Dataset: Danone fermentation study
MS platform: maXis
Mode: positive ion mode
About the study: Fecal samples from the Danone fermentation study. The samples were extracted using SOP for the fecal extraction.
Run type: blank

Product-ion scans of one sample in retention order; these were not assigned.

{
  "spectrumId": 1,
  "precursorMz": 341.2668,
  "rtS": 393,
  "peakList": [[83.024,1],[88.076,1],[105.034,5],[131.049,1],[139.036,1],[159.064,1],[163.035,1],[163.075,22],[167.070,1],[189.003,1],[215.026,1],[216.172,1],[250.152,1],[272.727,1],[309.732,1],[321.251,1],[322.272,1],[337.262,1],[339.068,1],[339.108,10],[339.249,3],[341.267,100]]
}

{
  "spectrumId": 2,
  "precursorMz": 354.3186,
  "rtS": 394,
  "peakList": [[75.026,6],[77.006,13],[79.020,8],[93.038,8],[95.016,15],[97.100,5],[99.061,4],[117.074,12],[121.070,4],[131.089,13],[135.083,7],[145.105,4],[147.081,5],[149.102,5],[313.291,26],[331.251,5],[331.303,100],[332.304,29],[333.303,4],[349.317,15],[350.319,5],[354.320,65]]
}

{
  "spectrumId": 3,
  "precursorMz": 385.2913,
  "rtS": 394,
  "peakList": [[95.014,4],[101.061,4],[127.149,3],[128.025,4],[131.084,3],[138.992,4],[143.015,8],[168.066,7],[221.159,5],[225.047,6],[241.148,4],[269.068,3],[291.118,4],[295.261,3],[296.845,4],[302.192,3],[319.195,3],[341.096,5],[343.227,3],[366.370,3],[383.280,4],[385.293,100]]
}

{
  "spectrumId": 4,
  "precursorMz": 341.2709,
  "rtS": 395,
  "peakList": [[83.048,7],[84.958,3],[91.045,4],[105.032,11],[134.977,5],[156.147,8],[157.066,6],[159.069,6],[163.048,4],[163.075,100],[164.070,5],[183.035,6],[205.195,4],[233.033,6],[247.228,4],[270.307,4],[283.266,6],[285.068,4],[313.123,3],[339.106,28]]
}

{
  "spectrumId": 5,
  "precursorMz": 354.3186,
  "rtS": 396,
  "peakList": [[75.027,8],[77.006,8],[79.020,6],[93.035,9],[95.016,7],[96.014,3],[97.104,5],[99.064,7],[107.052,5],[113.027,4],[117.073,14],[131.086,8],[147.084,5],[149.101,3],[295.282,4],[313.293,24],[314.288,6],[331.303,100],[332.306,37],[333.309,11],[349.311,19],[354.319,64]]
}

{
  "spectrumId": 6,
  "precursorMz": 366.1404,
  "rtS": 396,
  "peakList": [[105.036,6],[124.086,4],[125.016,4],[138.058,4],[170.942,5],[183.141,7],[188.025,5],[192.090,4],[197.057,8],[199.061,4],[202.904,5],[225.111,4],[232.046,5],[243.107,6],[249.882,7],[277.911,4],[291.052,8],[308.296,5],[311.293,4],[323.254,6],[364.208,4],[366.139,100]]
}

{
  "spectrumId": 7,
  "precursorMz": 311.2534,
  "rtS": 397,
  "peakList": [[89.023,7],[124.989,5],[135.083,6],[138.054,9],[149.060,13],[151.113,5],[164.156,5],[169.120,6],[197.132,6],[209.142,6],[250.095,5],[253.198,6],[269.277,7],[269.310,8],[277.195,7],[288.903,6],[293.212,6],[296.242,10],[309.200,7],[309.251,7],[309.289,5],[311.257,100]]
}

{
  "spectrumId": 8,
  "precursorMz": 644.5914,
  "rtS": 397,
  "peakList": [[121.011,11],[137.002,8],[149.056,10],[153.003,32],[155.018,23],[156.018,7],[171.014,100],[172.012,15],[173.011,4],[173.021,6],[270.316,6],[321.248,6],[329.242,5],[337.110,13],[365.135,28],[391.302,53],[392.304,19],[407.287,6],[408.310,9],[477.404,6],[641.573,5],[644.594,85]]
}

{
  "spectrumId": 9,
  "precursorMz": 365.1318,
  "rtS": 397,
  "peakList": [[139.041,1],[141.068,1],[144.089,1],[152.055,1],[179.100,1],[187.055,1],[191.138,1],[191.182,2],[196.999,1],[197.074,1],[207.089,1],[221.749,1],[243.097,2],[259.053,1],[283.266,1],[300.687,1],[328.279,2],[343.688,1],[360.805,1],[362.743,1],[363.247,4],[365.137,100]]
}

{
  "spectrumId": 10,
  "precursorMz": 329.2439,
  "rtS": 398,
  "peakList": [[77.006,29],[78.999,6],[105.036,7],[117.077,5],[139.077,7],[149.037,5],[149.060,90],[160.119,6],[163.144,7],[175.964,6],[181.130,8],[185.082,6],[190.966,7],[270.236,7],[311.108,8],[313.274,6],[317.162,6],[327.227,10],[327.272,33],[327.384,9],[327.719,9],[329.244,100]]
}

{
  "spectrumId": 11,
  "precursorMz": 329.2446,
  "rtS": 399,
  "peakList": [[78.001,8],[95.016,15],[97.100,6],[105.036,14],[117.037,8],[117.074,9],[149.038,7],[149.060,100],[155.172,8],[184.209,6],[189.131,9],[221.149,6],[238.220,7],[246.202,10],[247.099,7],[249.148,7],[256.967,8],[259.100,6],[286.973,7],[288.952,8],[327.270,53],[329.244,75]]
}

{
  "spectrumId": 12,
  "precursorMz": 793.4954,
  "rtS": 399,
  "peakList": [[87.045,9],[145.085,9],[161.940,5],[200.109,6],[203.131,7],[211.120,7],[311.255,6],[385.264,7],[415.335,6],[462.381,6],[466.170,7],[469.156,6],[475.998,6],[479.317,6],[487.754,7],[531.466,8],[701.501,5],[749.494,7],[767.154,7],[789.526,13],[791.583,6],[793.494,100]]
}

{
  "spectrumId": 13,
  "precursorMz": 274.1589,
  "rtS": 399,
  "peakList": [[85.062,4],[91.055,3],[105.072,21],[106.071,4],[165.157,5],[169.094,4],[177.073,3],[180.081,43],[181.088,26],[182.091,3],[185.067,4],[196.082,4],[196.114,100],[197.079,3],[197.115,15],[209.969,3],[215.146,3],[216.189,4],[218.156,5],[252.281,5],[272.329,5],[274.160,84]]
}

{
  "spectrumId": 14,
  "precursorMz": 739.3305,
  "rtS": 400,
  "peakList": [[154.012,2],[201.934,2],[281.138,2],[327.276,2],[335.222,3],[336.945,2],[337.102,60],[338.112,15],[339.113,4],[365.199,3],[366.192,3],[411.264,4],[412.271,2],[425.217,100],[426.161,2],[426.214,16],[427.221,6],[455.249,2],[460.156,2],[481.346,3],[723.601,2],[737.480,4]]
}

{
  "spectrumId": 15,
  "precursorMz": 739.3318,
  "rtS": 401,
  "peakList": [[200.085,2],[232.967,3],[264.089,2],[281.141,3],[319.212,2],[322.097,2],[327.144,3],[337.106,59],[337.228,3],[338.107,11],[339.110,2],[365.196,2],[406.304,4],[425.215,100],[426.185,3],[426.218,21],[427.219,5],[485.229,2],[736.452,2]]
}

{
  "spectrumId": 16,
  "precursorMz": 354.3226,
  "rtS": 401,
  "peakList": [[75.026,10],[77.005,12],[79.021,4],[93.036,5],[95.016,14],[96.016,4],[97.102,4],[111.114,3],[117.073,7],[121.068,3],[131.089,15],[135.084,7],[147.084,7],[149.098,7],[295.273,4],[313.293,24],[314.297,5],[331.303,100],[332.306,24],[333.312,3],[349.312,14],[354.320,50]]
}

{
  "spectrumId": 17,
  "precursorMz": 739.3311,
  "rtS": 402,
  "peakList": [[115.876,9],[124.935,9],[258.043,10],[284.182,11],[337.106,85],[338.107,16],[339.107,10],[367.264,15],[368.262,10],[383.222,11],[392.317,45],[393.323,12],[407.163,13],[411.270,10],[425.220,100],[426.206,15],[465.269,10],[676.223,9],[718.509,11],[735.470,10],[736.585,13],[737.359,10]]
}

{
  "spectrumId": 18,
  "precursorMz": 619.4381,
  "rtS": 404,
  "peakList": [[137.060,4],[193.050,5],[287.152,5],[289.227,5],[305.247,8],[319.227,10],[320.235,6],[321.240,44],[323.224,5],[323.255,23],[324.258,5],[336.662,4],[337.103,100],[337.160,4],[337.236,6],[338.111,12],[338.252,4],[477.407,4],[612.681,4],[616.492,5],[617.444,5],[619.440,83]]
}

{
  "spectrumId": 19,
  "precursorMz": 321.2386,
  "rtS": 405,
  "peakList": [[79.018,8],[94.074,9],[108.054,9],[113.136,6],[121.102,6],[123.044,9],[136.048,15],[137.053,7],[139.070,6],[151.072,63],[163.147,7],[165.089,7],[207.174,6],[220.175,7],[235.172,9],[273.140,7],[273.231,9],[285.198,9],[295.112,8],[305.243,10],[319.229,26],[321.239,100]]
}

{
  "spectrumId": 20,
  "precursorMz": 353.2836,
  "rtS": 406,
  "peakList": [[75.027,5],[77.006,4],[79.021,2],[83.084,3],[85.101,2],[93.035,4],[95.015,11],[107.055,3],[117.072,5],[131.090,12],[145.111,2],[147.083,6],[149.096,2],[295.283,3],[313.291,20],[314.293,5],[331.303,100],[332.304,16],[333.306,2],[349.312,20],[353.283,9]]
}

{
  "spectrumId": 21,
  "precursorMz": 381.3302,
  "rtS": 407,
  "peakList": [[94.032,6],[114.094,4],[125.131,4],[129.050,4],[135.083,4],[145.045,16],[164.974,3],[189.003,5],[191.122,5],[237.149,4],[241.141,5],[268.251,5],[283.117,6],[283.269,4],[312.193,3],[323.265,5],[341.770,4],[342.181,4],[347.289,3],[365.317,4],[366.300,4],[381.329,100]]
}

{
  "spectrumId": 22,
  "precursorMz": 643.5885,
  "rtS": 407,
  "peakList": [[118.997,4],[121.013,4],[137.008,10],[139.022,8],[153.005,15],[155.019,20],[156.021,4],[157.018,4],[171.014,63],[172.015,11],[173.020,3],[189.024,4],[337.105,11],[338.104,3],[391.307,30],[392.307,7],[393.308,3],[407.298,6],[408.295,4],[640.452,3],[641.585,3],[643.589,100]]
}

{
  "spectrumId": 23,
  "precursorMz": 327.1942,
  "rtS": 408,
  "peakList": [[93.069,5],[95.014,9],[107.078,7],[109.030,7],[109.100,8],[117.017,6],[135.123,7],[175.975,7],[186.226,6],[186.994,7],[235.241,6],[239.087,6],[257.230,6],[265.086,8],[267.275,7],[304.284,9],[310.257,5],[315.234,5],[323.758,5],[325.215,10],[325.248,9],[327.192,100]]
}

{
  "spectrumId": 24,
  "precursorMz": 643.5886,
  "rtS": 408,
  "peakList": [[137.009,10],[137.096,3],[138.006,5],[139.007,4],[139.024,6],[153.004,30],[155.017,28],[171.013,63],[172.017,11],[173.016,6],[189.022,4],[189.859,4],[192.829,3],[337.103,20],[338.105,6],[365.134,7],[366.143,5],[391.306,21],[392.310,11],[407.295,6],[408.309,4],[643.588,100]]
}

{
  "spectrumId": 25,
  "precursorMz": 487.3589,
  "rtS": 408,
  "peakList": [[85.062,6],[156.109,6],[171.017,7],[173.030,6],[201.988,6],[212.953,8],[213.094,6],[214.954,6],[218.960,6],[228.998,8],[232.969,7],[237.175,6],[243.122,6],[291.239,7],[324.758,6],[343.214,6],[359.790,6],[370.253,6],[403.245,6],[485.275,7],[485.350,6],[487.362,100]]
}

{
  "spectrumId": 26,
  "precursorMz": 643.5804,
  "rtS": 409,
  "peakList": [[118.996,3],[121.015,4],[122.010,3],[137.008,11],[153.003,24],[154.003,3],[155.019,30],[156.022,3],[171.013,84],[172.016,7],[173.011,10],[311.743,3],[337.097,5],[345.237,3],[365.136,8],[391.306,40],[392.319,9],[393.304,3],[407.298,7],[408.304,7],[641.577,4],[643.589,100]]
}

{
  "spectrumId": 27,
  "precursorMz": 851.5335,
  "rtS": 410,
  "peakList": [[87.044,14],[133.093,8],[185.950,7],[188.104,7],[204.920,7],[212.150,7],[247.991,7],[250.136,7],[264.935,7],[324.271,7],[357.259,7],[359.283,13],[368.299,7],[506.847,8],[541.192,6],[655.978,8],[675.980,13],[805.523,9],[806.531,8],[808.002,44],[849.550,15],[851.534,100]]
}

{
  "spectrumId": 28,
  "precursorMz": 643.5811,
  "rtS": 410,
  "peakList": [[121.016,17],[137.008,20],[138.012,4],[139.002,3],[140.029,3],[153.003,20],[155.019,29],[156.999,3],[171.015,100],[172.014,15],[173.012,3],[337.106,8],[343.219,3],[365.129,9],[391.305,35],[392.306,17],[393.312,5],[407.298,7],[408.298,6],[409.298,4],[640.564,6],[641.558,7]]
}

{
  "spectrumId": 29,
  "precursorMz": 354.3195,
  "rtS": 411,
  "peakList": [[75.027,7],[77.005,6],[79.021,5],[93.036,5],[95.017,16],[117.072,8],[121.066,3],[129.074,2],[131.088,14],[132.089,3],[135.083,4],[147.084,5],[149.099,4],[165.093,3],[295.283,3],[313.292,30],[314.301,5],[331.303,100],[332.306,24],[349.313,23],[350.311,4],[354.320,75]]
}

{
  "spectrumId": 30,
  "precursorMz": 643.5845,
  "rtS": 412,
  "peakList": [[121.014,3],[137.008,12],[139.002,1],[139.022,4],[153.004,10],[155.019,13],[156.021,2],[157.018,2],[171.013,39],[172.015,7],[173.020,2],[337.109,4],[365.140,3],[391.305,23],[392.306,8],[393.317,2],[407.301,2],[408.301,1],[479.907,2],[640.556,3],[641.555,3],[643.588,100]]
}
